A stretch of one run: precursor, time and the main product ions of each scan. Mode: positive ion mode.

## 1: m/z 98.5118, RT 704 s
++++ [> 50 %]: 87.0022 / 96.0092
+++ [15–50 %]: 77.9986 / 80.9721 / 97.0091

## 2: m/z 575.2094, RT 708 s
++++ [> 50 %]: 337.1025
+++ [15–50 %]: 261.1130 / 338.1083 / 365.1266 / 365.7916
++ [4–15 %]: 365.9255 / 366.1384 / 367.1496 / 444.8912 / 496.0171

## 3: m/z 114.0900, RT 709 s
++++ [> 50 %]: 90.9456 / 114.0915
+++ [15–50 %]: 100.9425
++ [4–15 %]: 97.0267 / 107.9589 / 108.9569

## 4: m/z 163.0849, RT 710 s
++++ [> 50 %]: 105.0312
++ [4–15 %]: 116.9686 / 121.9771 / 131.9757 / 152.9049

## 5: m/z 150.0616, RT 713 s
++++ [> 50 %]: 105.0318 / 150.0620
++ [4–15 %]: 95.0488 / 106.0385 / 140.0414
+ [≤ 4 %]: 134.9991

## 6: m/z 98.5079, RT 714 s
++++ [> 50 %]: 87.0041 / 96.0067
+++ [15–50 %]: 80.9725 / 90.9449 / 95.0101

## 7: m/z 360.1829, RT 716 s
++++ [> 50 %]: 163.0754
++ [4–15 %]: 105.0303 / 106.0362 / 164.0774
+ [≤ 4 %]: 99.0446 / 262.8900 / 284.3373 / 311.9075 / 317.3643 / 328.3805

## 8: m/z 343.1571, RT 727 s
++++ [> 50 %]: 163.0747
+++ [15–50 %]: 105.0320
++ [4–15 %]: 164.0813
+ [≤ 4 %]: 98.0647 / 101.0221 / 106.0371 / 142.9426 / 162.8394 / 163.0463 / 165.0805

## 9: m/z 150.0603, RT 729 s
++++ [> 50 %]: 105.0325 / 150.0612
++ [4–15 %]: 77.0377 / 95.0454 / 110.0074 / 122.0083 / 148.1209

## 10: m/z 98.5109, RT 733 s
++++ [> 50 %]: 87.0019 / 96.0066
+++ [15–50 %]: 95.0133 / 97.0071

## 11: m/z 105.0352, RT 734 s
++++ [> 50 %]: 105.0319
++ [4–15 %]: 77.0359 / 95.0164 / 95.0499

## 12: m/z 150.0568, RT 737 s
++++ [> 50 %]: 105.0316
++ [4–15 %]: 80.9921 / 106.0371 / 117.9818 / 122.0166 / 130.9709 / 132.0024

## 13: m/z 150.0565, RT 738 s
++++ [> 50 %]: 105.0323
+ [≤ 4 %]: 77.0335 / 84.9560 / 106.0374 / 126.9693 / 131.9308 / 131.9492 / 140.9510

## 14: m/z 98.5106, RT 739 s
++++ [> 50 %]: 87.0032 / 96.0079
++ [4–15 %]: 96.1290

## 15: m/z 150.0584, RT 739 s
++++ [> 50 %]: 105.0324
++ [4–15 %]: 95.0492 / 96.0490 / 106.0357 / 107.0397 / 132.0002 / 138.9816
+ [≤ 4 %]: 85.9423 / 140.0285

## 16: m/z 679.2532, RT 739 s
++++ [> 50 %]: 365.1353
+++ [15–50 %]: 337.1056 / 366.1384
++ [4–15 %]: 338.1088 / 656.6436
+ [≤ 4 %]: 83.0232 / 273.0728 / 452.9104 / 630.1061 / 659.4532

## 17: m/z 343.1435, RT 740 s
++++ [> 50 %]: 163.0746
+++ [15–50 %]: 105.0321 / 164.0788
++ [4–15 %]: 149.0604 / 160.9951
+ [≤ 4 %]: 91.0537 / 283.0227 / 310.3722 / 321.8525 / 341.2662

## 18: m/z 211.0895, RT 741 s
++++ [> 50 %]: 149.0591
+++ [15–50 %]: 105.0324
++ [4–15 %]: 150.0643
+ [≤ 4 %]: 77.0403 / 100.0743 / 125.9890 / 149.0313 / 165.0058 / 187.9545 / 193.9353

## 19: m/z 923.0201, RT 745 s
++++ [> 50 %]: 789.9910 / 923.0145
+++ [15–50 %]: 247.9313 / 565.9645 / 677.9743
++ [4–15 %]: 229.9255 / 319.9293 / 321.9306 / 453.9483 / 790.9968

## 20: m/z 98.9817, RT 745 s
++++ [> 50 %]: 98.9838
+++ [15–50 %]: 87.0030
++ [4–15 %]: 96.0082 / 96.5112 / 96.7485

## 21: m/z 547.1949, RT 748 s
++++ [> 50 %]: 337.1037
++ [4–15 %]: 149.0608 / 233.0759 / 338.1089 / 358.9940 / 433.9537 / 527.0096
+ [≤ 4 %]: 130.1035 / 332.9725 / 399.0726

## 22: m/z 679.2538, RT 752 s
++++ [> 50 %]: 337.1056 / 365.1338
+++ [15–50 %]: 366.1360
++ [4–15 %]: 105.0315 / 196.0809 / 314.3025 / 338.0688 / 338.1041 / 398.9090 / 640.8865

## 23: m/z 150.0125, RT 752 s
++++ [> 50 %]: 105.0327
++ [4–15 %]: 95.0491 / 106.0355 / 107.9448 / 122.0293 / 131.0396 / 133.0652 / 140.9520 / 144.9792 / 146.8762

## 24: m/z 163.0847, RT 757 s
++++ [> 50 %]: 105.0316
++ [4–15 %]: 77.0343 / 99.0416 / 106.0360 / 116.9773 / 136.9644 / 140.0284 / 149.0684 / 154.9872

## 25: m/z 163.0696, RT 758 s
++++ [> 50 %]: 105.0325
+++ [15–50 %]: 106.0345
++ [4–15 %]: 77.0396 / 91.0549 / 117.9776 / 118.0435 / 131.9729

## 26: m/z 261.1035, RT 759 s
++++ [> 50 %]: 97.0634 / 105.0411 / 116.9952 / 143.1063 / 166.9306 / 168.9962 / 172.0372 / 218.9878 / 238.0879
+++ [15–50 %]: 240.8612

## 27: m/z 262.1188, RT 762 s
++++ [> 50 %]: 105.0333 / 111.9986 / 121.1014 / 136.9317 / 164.9802 / 167.0262 / 175.1061 / 222.9503 / 250.1518
+++ [15–50 %]: 193.0762

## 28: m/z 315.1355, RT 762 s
++++ [> 50 %]: 149.0585
++ [4–15 %]: 105.0329 / 150.0621
+ [≤ 4 %]: 211.1360 / 270.8752

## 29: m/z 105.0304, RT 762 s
++++ [> 50 %]: 105.0333
++ [4–15 %]: 77.0382 / 95.0474

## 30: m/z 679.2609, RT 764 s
++++ [> 50 %]: 337.1034 / 365.1338
+++ [15–50 %]: 338.1062 / 366.1432
++ [4–15 %]: 105.0332 / 495.2135
+ [≤ 4 %]: 149.0532 / 336.9698 / 547.8555 / 619.3519

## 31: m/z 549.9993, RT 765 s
++++ [> 50 %]: 337.1034
+++ [15–50 %]: 338.1093
++ [4–15 %]: 234.0861 / 283.0204 / 526.9946 / 527.4990
+ [≤ 4 %]: 233.0421 / 233.0756 / 492.4214 / 527.4545

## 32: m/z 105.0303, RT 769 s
++++ [> 50 %]: 105.0320
++ [4–15 %]: 87.0820
+ [≤ 4 %]: 95.0493

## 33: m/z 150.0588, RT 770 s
++++ [> 50 %]: 105.0324
++ [4–15 %]: 77.0373 / 89.0565 / 91.9022 / 95.0440 / 115.9840 / 122.0159 / 131.9349

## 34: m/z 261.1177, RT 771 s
++++ [> 50 %]: 231.8925 / 236.9402
+++ [15–50 %]: 102.0226 / 129.8904 / 160.9651 / 166.9673 / 190.9467 / 213.0919 / 217.0469 / 245.8774

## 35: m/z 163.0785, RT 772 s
++++ [> 50 %]: 105.0321 / 163.0745
++ [4–15 %]: 117.9788 / 144.0843 / 152.0569

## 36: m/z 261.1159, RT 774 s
++++ [> 50 %]: 144.1107 / 173.9966 / 178.9977 / 232.9527 / 233.0733 / 238.9317 / 244.9373 / 258.0063
+++ [15–50 %]: 180.8011 / 219.0948

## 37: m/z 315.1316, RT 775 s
++++ [> 50 %]: 149.0585
++ [4–15 %]: 105.0328 / 150.0631
+ [≤ 4 %]: 151.0646

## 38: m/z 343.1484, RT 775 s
++++ [> 50 %]: 163.0734
+++ [15–50 %]: 105.0328
++ [4–15 %]: 164.0777
+ [≤ 4 %]: 195.0178 / 256.0466 / 267.8636 / 298.0456 / 311.8450 / 313.2017 / 326.9048

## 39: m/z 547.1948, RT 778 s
++++ [> 50 %]: 337.1059
+++ [15–50 %]: 338.1084
++ [4–15 %]: 233.0785 / 234.0785 / 338.0677 / 507.1331 / 526.9919
+ [≤ 4 %]: 172.9498 / 321.9211 / 482.4900

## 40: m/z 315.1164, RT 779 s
++++ [> 50 %]: 149.0587
++ [4–15 %]: 105.0331 / 150.0618
+ [≤ 4 %]: 77.0330 / 151.0679 / 291.9123

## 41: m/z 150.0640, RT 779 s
++++ [> 50 %]: 105.0318
+++ [15–50 %]: 150.0612
++ [4–15 %]: 77.0393 / 80.9922 / 106.0346 / 140.9404

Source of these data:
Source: Homo sapiens
MS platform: maXis
Material: feces
Title: Danone fermentation study
MassIVE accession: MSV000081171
